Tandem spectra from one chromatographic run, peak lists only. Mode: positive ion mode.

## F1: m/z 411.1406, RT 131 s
* (98.930,11)
* (138.028,13)
* (144.000,11)
* (153.007,12)
* (166.012,16)
* (175.018,16)
* (195.059,100)
* (196.061,13)
* (204.035,25)
* (217.043,76)
* (218.047,12)
* (232.048,36)
* (235.056,15)
* (241.054,48)

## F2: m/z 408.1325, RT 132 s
* (166.014,5)
* (194.050,6)
* (195.059,86)
* (196.062,10)
* (204.035,10)
* (210.050,7)
* (217.043,26)
* (223.041,9)
* (232.048,70)
* (235.056,5)
* (241.054,100)
* (287.048,7)
* (320.092,45)
* (406.180,6)

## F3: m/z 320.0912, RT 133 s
* (95.999,21)
* (190.056,14)
* (195.059,40)
* (204.037,19)
* (241.057,23)
* (272.070,16)
* (272.111,16)
* (276.102,14)
* (300.104,24)
* (302.121,19)
* (304.103,19)
* (318.081,17)
* (318.118,100)
* (318.154,79)

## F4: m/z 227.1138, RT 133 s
* (121.034,15)
* (135.053,19)
* (136.061,52)
* (137.069,89)
* (147.056,16)
* (148.063,25)
* (149.071,100)
* (161.073,37)
* (163.089,91)
* (165.069,14)
* (179.086,15)
* (191.090,62)
* (215.068,20)
* (227.114,30)

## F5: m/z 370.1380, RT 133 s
* (138.027,6)
* (144.992,19)
* (147.007,100)
* (147.041,8)
* (148.013,12)
* (163.005,26)
* (176.039,8)
* (177.023,25)
* (195.059,47)
* (196.063,6)
* (197.100,18)
* (208.070,13)
* (223.082,6)
* (368.139,8)

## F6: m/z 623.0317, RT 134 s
* (163.005,10)
* (195.058,20)
* (351.945,8)
* (393.960,16)
* (413.966,13)
* (415.964,12)
* (455.980,16)
* (475.987,18)
* (477.981,35)
* (540.003,87)
* (541.003,11)
* (558.014,30)
* (620.232,7)
* (623.032,100)

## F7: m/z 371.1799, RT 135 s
* (86.048,15)
* (90.007,16)
* (129.026,19)
* (138.028,14)
* (144.991,38)
* (147.008,100)
* (147.039,12)
* (148.010,12)
* (163.006,36)
* (177.023,64)
* (195.059,91)
* (196.061,14)
* (197.100,47)
* (208.070,16)

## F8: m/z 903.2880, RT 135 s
* (163.005,15)
* (195.058,100)
* (196.060,11)
* (217.045,5)
* (283.040,13)
* (301.054,4)
* (325.055,18)
* (341.050,5)
* (343.069,6)
* (517.130,11)
* (518.131,4)
* (551.140,4)

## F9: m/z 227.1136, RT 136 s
* (125.028,17)
* (134.049,17)
* (136.061,50)
* (137.069,100)
* (148.065,36)
* (149.072,90)
* (161.073,42)
* (163.089,100)
* (179.088,18)
* (191.089,43)
* (200.042,19)
* (215.030,26)
* (215.067,39)
* (227.111,37)

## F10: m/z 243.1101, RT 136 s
* (83.995,38)
* (86.048,49)
* (98.929,23)
* (107.028,14)
* (108.002,10)
* (116.944,15)
* (123.004,15)
* (136.037,12)
* (149.070,12)
* (186.061,21)
* (214.060,100)
* (215.063,17)
* (229.083,61)
* (241.078,10)

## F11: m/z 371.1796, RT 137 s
* (86.047,19)
* (129.026,16)
* (138.027,13)
* (144.992,33)
* (147.008,73)
* (147.040,22)
* (163.005,21)
* (177.024,53)
* (177.071,15)
* (195.059,100)
* (196.061,11)
* (197.100,43)
* (208.067,11)
* (223.083,15)

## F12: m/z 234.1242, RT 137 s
* (122.019,47)
* (137.022,39)
* (146.023,28)
* (148.040,26)
* (160.042,44)
* (162.056,31)
* (174.059,32)
* (176.037,29)
* (176.076,35)
* (188.040,44)
* (190.056,43)
* (232.072,100)
* (232.108,41)
* (234.125,67)

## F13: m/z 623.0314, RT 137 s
* (163.005,9)
* (195.059,29)
* (331.937,10)
* (393.959,17)
* (413.966,11)
* (415.960,13)
* (455.979,16)
* (475.987,16)
* (477.984,32)
* (540.003,86)
* (541.007,10)
* (558.014,30)
* (620.233,6)
* (623.032,100)

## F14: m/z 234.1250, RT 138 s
* (122.019,41)
* (137.020,29)
* (146.024,30)
* (148.038,38)
* (160.042,47)
* (161.047,30)
* (162.059,49)
* (174.061,27)
* (188.041,31)
* (188.077,46)
* (217.047,28)
* (232.072,100)
* (232.109,64)
* (234.128,53)

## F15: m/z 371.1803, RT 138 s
* (86.049,12)
* (90.007,9)
* (138.027,12)
* (144.992,19)
* (147.008,69)
* (147.040,11)
* (149.025,9)
* (163.005,12)
* (177.023,52)
* (177.070,11)
* (195.059,100)
* (197.099,38)
* (208.069,9)
* (223.081,11)

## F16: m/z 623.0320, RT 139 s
* (163.005,9)
* (195.058,22)
* (331.940,10)
* (351.946,6)
* (393.960,16)
* (413.967,11)
* (415.964,11)
* (455.980,18)
* (475.988,18)
* (477.985,33)
* (540.003,85)
* (541.006,8)
* (558.014,30)
* (623.031,100)

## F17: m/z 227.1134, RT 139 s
* (120.039,30)
* (136.062,28)
* (137.070,64)
* (147.053,22)
* (149.071,49)
* (157.052,24)
* (161.073,44)
* (163.091,37)
* (191.086,40)
* (200.040,30)
* (211.059,32)
* (213.051,30)
* (215.031,100)
* (215.068,74)

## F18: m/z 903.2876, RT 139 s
* (163.005,12)
* (195.058,100)
* (196.061,10)
* (217.044,5)
* (283.042,8)
* (301.053,4)
* (325.057,15)
* (326.059,3)
* (341.050,6)
* (343.066,4)
* (515.111,5)
* (517.130,13)
* (518.133,3)

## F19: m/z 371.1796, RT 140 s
* (83.995,9)
* (86.048,19)
* (129.026,17)
* (138.029,16)
* (144.992,15)
* (147.008,79)
* (147.041,12)
* (163.005,10)
* (177.023,30)
* (195.058,100)
* (197.100,35)
* (208.068,15)
* (223.083,15)
* (369.140,10)

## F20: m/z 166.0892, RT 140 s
* (94.019,31)
* (95.998,72)
* (108.002,26)
* (120.003,27)
* (122.020,33)
* (123.026,56)
* (126.987,34)
* (136.037,30)
* (146.023,50)
* (148.039,30)
* (149.011,30)
* (151.062,25)
* (164.038,100)
* (166.088,50)

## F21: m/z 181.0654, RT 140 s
* (91.007,5)
* (92.998,6)
* (107.016,8)
* (108.024,12)
* (109.033,12)
* (120.028,7)
* (121.036,16)
* (122.042,8)
* (125.031,8)
* (134.021,7)
* (135.053,100)
* (136.057,8)
* (163.007,7)
* (163.052,8)

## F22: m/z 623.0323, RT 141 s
* (163.004,8)
* (195.059,24)
* (331.939,7)
* (393.959,16)
* (413.968,14)
* (415.962,12)
* (455.979,15)
* (475.987,17)
* (477.983,33)
* (540.004,85)
* (541.008,10)
* (558.013,32)
* (620.221,7)
* (623.033,100)

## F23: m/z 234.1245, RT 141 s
* (122.019,27)
* (132.040,31)
* (147.031,25)
* (148.038,24)
* (160.042,59)
* (161.049,39)
* (176.039,24)
* (186.060,33)
* (188.040,34)
* (190.057,29)
* (217.046,24)
* (232.072,100)
* (232.108,78)
* (234.125,37)

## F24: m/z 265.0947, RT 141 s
* (95.997,16)
* (108.001,19)
* (120.039,44)
* (127.046,31)
* (135.052,18)
* (146.024,18)
* (148.040,15)
* (160.041,27)
* (163.005,100)
* (175.057,17)
* (202.059,15)
* (207.038,88)
* (218.096,16)
* (263.122,20)

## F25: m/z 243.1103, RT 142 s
* (83.995,100)
* (86.048,89)
* (98.929,42)
* (107.030,19)
* (120.040,19)
* (125.003,18)
* (132.062,18)
* (144.043,28)
* (172.044,19)
* (184.044,23)
* (186.060,58)
* (214.060,99)
* (229.085,63)
* (230.057,26)

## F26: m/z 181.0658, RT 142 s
* (91.007,4)
* (92.998,4)
* (107.016,13)
* (108.024,13)
* (109.032,11)
* (120.028,3)
* (121.036,7)
* (122.042,8)
* (125.031,10)
* (135.053,100)
* (136.057,8)
* (138.017,3)
* (163.005,3)
* (163.053,6)

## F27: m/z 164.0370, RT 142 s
* (91.008,16)
* (95.998,25)
* (106.021,17)
* (117.016,20)
* (120.003,40)
* (126.986,46)
* (133.014,37)
* (134.021,48)
* (136.037,27)
* (146.023,40)
* (147.030,16)
* (149.010,20)
* (162.021,48)
* (164.037,100)

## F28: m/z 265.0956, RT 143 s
* (120.040,29)
* (136.037,27)
* (146.023,20)
* (148.040,28)
* (150.020,29)
* (160.043,26)
* (163.006,76)
* (176.038,22)
* (190.053,21)
* (207.038,100)
* (218.091,30)
* (220.069,20)
* (248.107,28)
* (263.118,24)

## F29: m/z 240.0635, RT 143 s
* (83.995,13)
* (86.048,8)
* (98.929,21)
* (116.944,13)
* (123.999,100)
* (125.004,7)
* (134.020,6)
* (160.041,6)
* (163.087,8)
* (164.038,8)
* (176.040,8)
* (178.055,7)
* (214.059,11)
* (238.090,7)

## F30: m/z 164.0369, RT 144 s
* (95.998,24)
* (106.020,20)
* (108.001,23)
* (120.003,29)
* (121.011,27)
* (122.020,21)
* (126.987,29)
* (133.013,29)
* (134.021,62)
* (136.037,42)
* (146.024,70)
* (149.011,27)
* (162.020,31)
* (164.037,100)

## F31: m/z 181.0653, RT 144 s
* (105.027,7)
* (107.015,14)
* (108.024,8)
* (109.033,11)
* (111.013,7)
* (121.034,18)
* (122.019,6)
* (122.042,5)
* (125.030,9)
* (134.022,5)
* (135.054,100)
* (136.058,10)
* (152.033,4)
* (163.053,5)

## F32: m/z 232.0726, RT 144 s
* (120.039,18)
* (148.039,26)
* (158.063,20)
* (160.042,29)
* (162.058,19)
* (174.058,17)
* (186.062,36)
* (188.040,16)
* (214.060,17)
* (215.067,41)
* (216.074,16)
* (230.055,16)
* (230.093,49)
* (232.072,100)

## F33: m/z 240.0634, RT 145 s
* (98.930,23)
* (107.029,28)
* (116.944,13)
* (122.020,12)
* (123.999,100)
* (125.003,13)
* (134.956,14)
* (147.055,13)
* (160.041,12)
* (164.037,24)
* (178.054,18)
* (192.073,18)
* (214.059,22)
* (229.083,15)

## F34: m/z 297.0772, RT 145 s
* (80.984,93)
* (95.998,68)
* (120.039,63)
* (126.015,81)
* (138.023,57)
* (152.037,65)
* (162.022,73)
* (164.036,88)
* (164.059,100)
* (219.087,88)
* (252.090,59)
* (282.092,59)
* (295.123,72)
* (295.139,67)

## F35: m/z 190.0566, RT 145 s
* (95.002,14)
* (107.029,24)
* (108.001,22)
* (122.020,16)
* (133.013,28)
* (144.044,72)
* (146.024,40)
* (147.031,29)
* (148.040,18)
* (162.057,15)
* (165.021,23)
* (172.044,15)
* (188.077,100)
* (190.056,64)

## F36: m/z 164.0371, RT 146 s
* (95.998,18)
* (108.001,22)
* (117.016,16)
* (120.003,15)
* (121.036,21)
* (122.018,18)
* (122.044,17)
* (133.015,28)
* (134.021,100)
* (136.037,50)
* (146.024,55)
* (149.011,19)
* (162.021,29)
* (164.037,86)

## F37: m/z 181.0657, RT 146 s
* (79.999,8)
* (107.016,10)
* (108.025,10)
* (120.027,6)
* (121.035,13)
* (122.018,7)
* (122.042,18)
* (133.038,8)
* (135.053,100)
* (136.035,6)
* (136.060,20)
* (161.073,6)
* (163.052,6)
* (181.068,10)

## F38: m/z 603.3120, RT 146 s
* (136.037,10)
* (147.041,14)
* (169.101,11)
* (195.059,11)
* (197.100,18)
* (233.104,5)
* (244.106,100)
* (245.108,13)
* (261.102,7)
* (407.185,9)
* (504.241,7)
* (600.224,5)
* (601.233,6)
* (603.314,21)

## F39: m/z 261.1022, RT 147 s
* (98.929,56)
* (116.944,26)
* (120.040,100)
* (150.056,42)
* (170.036,24)
* (174.059,25)
* (176.040,21)
* (187.092,22)
* (188.077,24)
* (215.091,21)
* (216.074,25)
* (259.091,33)
* (259.124,31)
* (261.102,33)

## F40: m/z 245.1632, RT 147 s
* (83.995,12)
* (86.048,100)
* (108.001,13)
* (146.058,7)
* (160.040,10)
* (186.061,22)
* (198.027,13)
* (200.080,9)
* (202.059,12)
* (214.060,25)
* (215.061,9)
* (226.061,9)
* (229.084,18)
* (243.093,9)

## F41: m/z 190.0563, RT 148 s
* (107.029,26)
* (108.000,16)
* (133.014,24)
* (144.044,59)
* (145.050,15)
* (146.023,39)
* (147.031,26)
* (148.039,22)
* (162.058,18)
* (165.021,39)
* (172.043,16)
* (173.050,13)
* (188.077,100)
* (190.056,39)

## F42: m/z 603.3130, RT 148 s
* (136.038,9)
* (147.040,14)
* (163.006,11)
* (169.101,9)
* (195.059,9)
* (197.099,19)
* (244.107,100)
* (245.109,13)
* (360.179,6)
* (407.183,9)
* (504.239,8)
* (600.228,6)
* (601.232,6)
* (603.312,23)

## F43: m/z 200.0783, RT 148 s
* (79.004,12)
* (95.998,3)
* (98.930,17)
* (103.010,14)
* (105.025,100)
* (106.028,6)
* (108.001,4)
* (116.944,6)
* (134.959,3)
* (200.079,14)

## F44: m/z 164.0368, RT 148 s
* (95.998,12)
* (107.016,16)
* (108.023,15)
* (120.038,13)
* (121.035,100)
* (122.020,24)
* (122.043,84)
* (132.032,12)
* (134.021,22)
* (136.038,18)
* (146.024,20)
* (147.055,15)
* (148.040,13)
* (164.037,20)

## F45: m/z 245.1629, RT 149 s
* (83.995,12)
* (86.048,100)
* (87.052,7)
* (108.000,10)
* (122.019,11)
* (132.063,5)
* (160.041,5)
* (186.060,7)
* (187.065,5)
* (200.076,4)
* (202.060,5)
* (214.059,12)
* (229.084,8)
* (243.091,6)

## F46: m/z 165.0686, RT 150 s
* (88.990,14)
* (107.018,16)
* (108.025,19)
* (120.041,10)
* (121.035,90)
* (122.019,10)
* (122.043,100)
* (123.049,10)
* (132.029,16)
* (133.038,11)
* (136.038,12)
* (148.039,11)
* (163.090,15)
* (165.069,18)

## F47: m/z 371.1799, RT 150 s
* (86.047,20)
* (116.992,16)
* (132.063,9)
* (135.006,14)
* (143.080,8)
* (144.991,68)
* (147.040,10)
* (155.047,13)
* (163.005,99)
* (164.009,12)
* (177.023,100)
* (178.027,8)
* (197.100,16)
* (369.135,10)

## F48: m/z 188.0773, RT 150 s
* (80.984,8)
* (95.003,7)
* (107.029,19)
* (115.013,8)
* (122.019,7)
* (144.044,48)
* (145.049,13)
* (146.023,9)
* (148.038,7)
* (160.041,14)
* (161.048,10)
* (162.057,7)
* (172.043,8)
* (188.077,100)

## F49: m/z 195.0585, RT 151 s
* (83.010,5)
* (110.028,20)
* (123.002,12)
* (138.028,100)
* (139.031,5)
* (195.059,31)

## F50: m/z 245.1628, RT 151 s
* (83.995,37)
* (86.048,100)
* (108.000,55)
* (122.019,23)
* (132.064,12)
* (144.044,12)
* (160.042,12)
* (186.061,22)
* (188.040,13)
* (214.060,36)
* (229.050,13)
* (229.084,22)
* (230.057,13)
* (243.093,17)

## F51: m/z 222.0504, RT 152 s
* (108.001,7)
* (120.040,7)
* (122.018,15)
* (133.013,62)
* (134.021,28)
* (144.043,11)
* (146.024,13)
* (147.032,7)
* (148.003,11)
* (148.039,100)
* (149.042,11)
* (158.026,19)
* (160.042,8)
* (176.039,73)

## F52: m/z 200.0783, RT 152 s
* (79.004,11)
* (98.929,12)
* (103.009,20)
* (105.025,100)
* (106.029,8)
* (116.944,6)
* (158.061,3)
* (174.057,3)
* (184.045,4)
* (187.068,4)
* (200.079,17)

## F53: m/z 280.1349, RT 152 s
* (98.929,4)
* (116.991,7)
* (120.039,5)
* (144.992,34)
* (145.994,3)
* (149.024,6)
* (177.023,60)
* (178.027,5)
* (206.030,11)
* (221.055,100)
* (222.059,12)
* (278.120,5)
* (278.151,3)
* (280.135,3)

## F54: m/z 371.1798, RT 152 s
* (86.048,4)
* (116.991,8)
* (132.063,3)
* (144.991,57)
* (145.996,5)
* (149.023,9)
* (163.006,12)
* (177.023,100)
* (178.027,11)
* (195.059,4)
* (197.099,4)
* (242.057,3)
* (369.137,5)

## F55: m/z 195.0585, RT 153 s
* (83.011,6)
* (108.996,3)
* (110.028,23)
* (123.002,11)
* (138.028,100)
* (139.031,6)
* (195.059,28)

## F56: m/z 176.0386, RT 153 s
* (80.984,100)
* (116.992,20)
* (120.039,19)
* (130.026,23)
* (133.013,34)
* (133.036,26)
* (134.021,40)
* (146.023,19)
* (148.039,39)
* (159.057,19)
* (160.066,25)
* (161.072,20)
* (174.061,33)
* (176.039,28)

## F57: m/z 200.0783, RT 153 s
* (79.003,12)
* (95.002,6)
* (98.930,17)
* (103.009,22)
* (105.026,100)
* (106.027,10)
* (116.945,9)
* (134.958,6)
* (157.053,7)
* (158.061,6)
* (174.060,7)
* (187.070,15)
* (198.062,8)
* (200.078,24)

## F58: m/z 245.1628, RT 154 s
* (83.995,63)
* (86.047,100)
* (108.001,83)
* (134.020,43)
* (136.037,63)
* (160.042,42)
* (174.060,45)
* (186.060,41)
* (202.057,53)
* (214.059,59)
* (229.048,99)
* (229.084,55)
* (230.054,43)
* (243.093,41)

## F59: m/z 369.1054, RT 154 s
* (116.992,11)
* (144.992,55)
* (145.995,7)
* (149.023,11)
* (163.005,10)
* (177.023,100)
* (178.026,12)
* (367.156,4)

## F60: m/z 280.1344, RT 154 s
* (92.002,9)
* (108.001,35)
* (120.039,21)
* (124.047,54)
* (144.991,44)
* (155.977,25)
* (165.068,8)
* (177.023,61)
* (186.003,12)
* (204.016,29)
* (206.030,13)
* (213.087,12)
* (221.055,100)
* (222.058,12)

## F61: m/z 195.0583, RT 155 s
* (83.011,6)
* (108.996,3)
* (110.028,23)
* (123.002,13)
* (138.028,100)
* (139.031,5)
* (195.059,29)

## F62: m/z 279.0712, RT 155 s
* (92.002,17)
* (108.001,61)
* (120.039,30)
* (122.030,9)
* (124.046,100)
* (144.992,15)
* (155.977,42)
* (177.023,23)
* (186.003,23)
* (204.016,47)
* (204.075,12)
* (213.087,21)
* (221.055,43)
* (279.072,13)

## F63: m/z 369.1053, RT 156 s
* (116.991,8)
* (144.991,53)
* (145.995,6)
* (149.024,10)
* (163.005,5)
* (177.023,100)
* (178.027,10)

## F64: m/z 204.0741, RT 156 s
* (80.984,34)
* (120.040,22)
* (122.019,37)
* (123.028,22)
* (136.038,40)
* (146.024,27)
* (148.039,23)
* (160.042,64)
* (161.047,32)
* (176.039,26)
* (189.050,25)
* (202.059,47)
* (202.095,58)
* (204.073,100)

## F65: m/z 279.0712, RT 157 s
* (86.047,9)
* (92.002,17)
* (108.001,58)
* (120.039,21)
* (122.029,7)
* (124.046,100)
* (125.050,6)
* (155.977,38)
* (177.023,8)
* (186.003,19)
* (204.016,42)
* (213.086,19)
* (221.055,16)
* (279.071,11)

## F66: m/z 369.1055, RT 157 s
* (116.991,9)
* (144.992,53)
* (145.995,6)
* (149.024,9)
* (177.023,100)
* (178.027,11)

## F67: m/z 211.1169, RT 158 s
* (70.012,27)
* (86.047,24)
* (98.013,27)
* (114.049,15)
* (123.999,16)
* (135.052,13)
* (138.090,45)
* (153.030,16)
* (154.038,100)
* (155.041,13)
* (155.119,14)
* (161.073,17)
* (183.118,28)
* (211.118,44)

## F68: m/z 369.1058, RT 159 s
* (116.991,8)
* (144.992,54)
* (145.995,6)
* (149.024,8)
* (177.023,100)
* (178.027,11)

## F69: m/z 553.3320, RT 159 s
* (70.013,7)
* (86.047,6)
* (147.040,18)
* (166.065,9)
* (170.085,17)
* (177.023,55)
* (183.119,17)
* (211.117,25)
* (229.104,12)
* (244.106,100)
* (245.109,13)
* (550.225,7)
* (551.325,6)
* (553.329,12)

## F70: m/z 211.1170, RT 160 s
* (70.012,88)
* (71.992,17)
* (114.049,71)
* (136.060,23)
* (137.070,27)
* (138.090,71)
* (154.038,76)
* (155.120,14)
* (160.064,14)
* (166.091,19)
* (175.092,14)
* (183.118,32)
* (193.105,15)
* (211.117,100)

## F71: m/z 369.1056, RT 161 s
* (116.991,9)
* (144.992,53)
* (145.995,6)
* (149.024,10)
* (163.005,18)
* (177.023,100)
* (178.027,12)
* (367.156,4)

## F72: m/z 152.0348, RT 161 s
* (79.004,15)
* (95.998,31)
* (105.010,6)
* (106.021,47)
* (108.000,5)
* (109.009,7)
* (111.997,5)
* (116.008,8)
* (117.015,18)
* (122.019,9)
* (133.013,70)
* (134.021,100)
* (135.025,6)
* (152.035,16)

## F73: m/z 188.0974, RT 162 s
* (95.002,17)
* (107.030,32)
* (118.024,81)
* (119.032,17)
* (122.020,23)
* (131.034,16)
* (144.044,100)
* (145.049,18)
* (147.031,25)
* (161.045,17)
* (162.060,25)
* (172.043,19)
* (173.049,20)
* (175.034,17)

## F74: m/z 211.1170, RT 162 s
* (70.012,92)
* (71.992,17)
* (98.014,39)
* (114.049,76)
* (127.046,13)
* (137.069,16)
* (138.090,82)
* (153.026,14)
* (154.038,100)
* (155.118,12)
* (166.090,21)
* (167.036,33)
* (183.118,39)
* (211.118,98)

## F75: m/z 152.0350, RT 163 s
* (79.004,20)
* (95.998,31)
* (104.006,7)
* (106.021,51)
* (108.001,7)
* (109.009,7)
* (111.997,7)
* (116.008,8)
* (117.015,23)
* (122.019,8)
* (133.014,75)
* (134.021,100)
* (135.026,8)
* (152.035,13)

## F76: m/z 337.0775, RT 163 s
* (116.992,6)
* (120.039,4)
* (135.006,16)
* (144.991,14)
* (152.035,7)
* (163.005,100)
* (164.009,9)
* (176.042,4)
* (186.061,4)
* (204.075,4)
* (335.142,6)
* (335.178,4)

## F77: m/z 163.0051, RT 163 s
* (88.991,51)
* (92.002,26)
* (104.004,20)
* (106.021,40)
* (107.028,100)
* (108.036,26)
* (120.004,22)
* (120.039,43)
* (121.036,20)
* (133.014,63)
* (134.022,87)
* (146.047,21)
* (161.038,24)
* (161.071,21)

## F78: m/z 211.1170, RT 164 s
* (70.012,66)
* (71.992,14)
* (86.048,14)
* (98.014,54)
* (105.026,9)
* (114.049,53)
* (138.090,79)
* (153.030,10)
* (154.038,68)
* (155.118,13)
* (166.089,10)
* (183.118,26)
* (194.088,11)
* (211.117,100)

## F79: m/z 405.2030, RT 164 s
* (86.048,55)
* (110.028,14)
* (120.040,50)
* (136.037,100)
* (163.005,14)
* (165.070,16)
* (195.059,45)
* (202.059,12)
* (204.074,19)
* (211.117,42)
* (247.085,65)
* (248.086,14)
* (403.179,31)
* (403.213,18)

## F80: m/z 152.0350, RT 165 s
* (79.004,19)
* (80.983,13)
* (82.962,9)
* (91.006,13)
* (95.998,16)
* (104.004,10)
* (106.021,41)
* (109.007,8)
* (110.016,15)
* (117.016,14)
* (133.013,57)
* (134.022,100)
* (135.025,8)
* (152.033,23)

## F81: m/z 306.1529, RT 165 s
* (95.002,88)
* (103.010,31)
* (131.010,100)
* (136.039,28)
* (150.056,37)
* (160.041,43)
* (202.056,32)
* (230.058,30)
* (244.074,32)
* (288.103,34)
* (304.101,48)
* (304.137,77)
* (304.172,47)
* (306.154,67)

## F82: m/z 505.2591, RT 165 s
* (70.012,18)
* (86.048,17)
* (110.028,14)
* (120.039,46)
* (163.004,30)
* (195.057,29)
* (211.117,17)
* (226.092,14)
* (233.140,15)
* (245.090,100)
* (246.094,17)
* (502.201,35)
* (503.198,36)
* (503.231,32)

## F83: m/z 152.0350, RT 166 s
* (79.004,11)
* (91.007,13)
* (93.010,9)
* (95.997,17)
* (106.021,39)
* (110.017,17)
* (116.007,9)
* (117.015,10)
* (126.016,10)
* (133.014,61)
* (134.021,100)
* (135.025,13)
* (150.018,10)
* (152.035,25)

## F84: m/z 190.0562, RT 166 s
* (118.024,21)
* (119.031,15)
* (122.019,15)
* (144.044,41)
* (146.024,19)
* (147.031,100)
* (148.038,28)
* (160.042,10)
* (162.021,12)
* (162.058,24)
* (177.028,10)
* (188.041,16)
* (188.077,35)
* (190.056,49)

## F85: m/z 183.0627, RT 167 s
* (79.999,4)
* (115.011,29)
* (116.015,4)
* (121.034,14)
* (122.042,7)
* (133.037,4)
* (135.053,6)
* (136.037,8)
* (142.028,12)
* (156.044,4)
* (163.088,5)
* (168.035,12)
* (181.066,3)
* (183.061,100)

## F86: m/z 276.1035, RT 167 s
* (108.000,70)
* (120.039,81)
* (126.014,34)
* (148.040,32)
* (160.040,37)
* (186.061,39)
* (187.068,43)
* (188.075,36)
* (215.048,40)
* (230.092,34)
* (274.088,89)
* (274.125,100)
* (274.159,48)
* (276.105,50)

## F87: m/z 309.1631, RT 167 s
* (80.984,100)
* (108.000,40)
* (120.039,48)
* (136.038,56)
* (148.041,41)
* (150.055,91)
* (160.042,62)
* (162.057,41)
* (164.038,45)
* (168.068,68)
* (174.060,38)
* (176.040,50)
* (307.116,43)
* (307.150,96)

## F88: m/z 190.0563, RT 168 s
* (95.003,26)
* (108.000,64)
* (109.008,15)
* (118.023,8)
* (133.014,24)
* (144.043,14)
* (146.024,53)
* (147.031,32)
* (148.039,26)
* (160.042,11)
* (162.057,12)
* (188.041,12)
* (188.076,13)
* (190.057,100)

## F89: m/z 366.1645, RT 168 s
* (135.006,7)
* (136.023,100)
* (137.025,11)
* (144.991,9)
* (148.026,52)
* (149.027,6)
* (163.005,45)
* (177.025,4)
* (190.058,5)
* (204.097,55)
* (205.101,5)
* (309.119,8)
* (364.140,12)
* (364.157,12)

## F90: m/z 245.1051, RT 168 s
* (70.012,13)
* (108.000,10)
* (120.040,56)
* (136.038,11)
* (146.024,13)
* (153.031,10)
* (154.038,100)
* (155.042,9)
* (159.057,10)
* (172.079,17)
* (188.040,8)
* (217.107,9)
* (229.050,14)
* (245.107,15)

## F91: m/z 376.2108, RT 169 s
* (83.995,5)
* (86.048,6)
* (116.029,8)
* (120.039,25)
* (121.047,11)
* (148.039,12)
* (165.071,5)
* (233.141,100)
* (234.145,17)
* (235.121,21)
* (279.151,9)
* (374.150,14)
* (374.184,11)
* (376.210,33)

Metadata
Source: Pseudomonas fluorescens
Mass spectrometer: impact HD
Study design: Bacterial strains (Paenibacillus peoriae, Pseudomonas fluorescens and an unknown Paenibacillus) were grown on ground coffee and sampled over a time course of 0 to 7 days. Coffee without inoculum serves as a matrix control.
This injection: material: ground coffee culture extract; extract: 50% methanol in water; time: day 4
Dataset: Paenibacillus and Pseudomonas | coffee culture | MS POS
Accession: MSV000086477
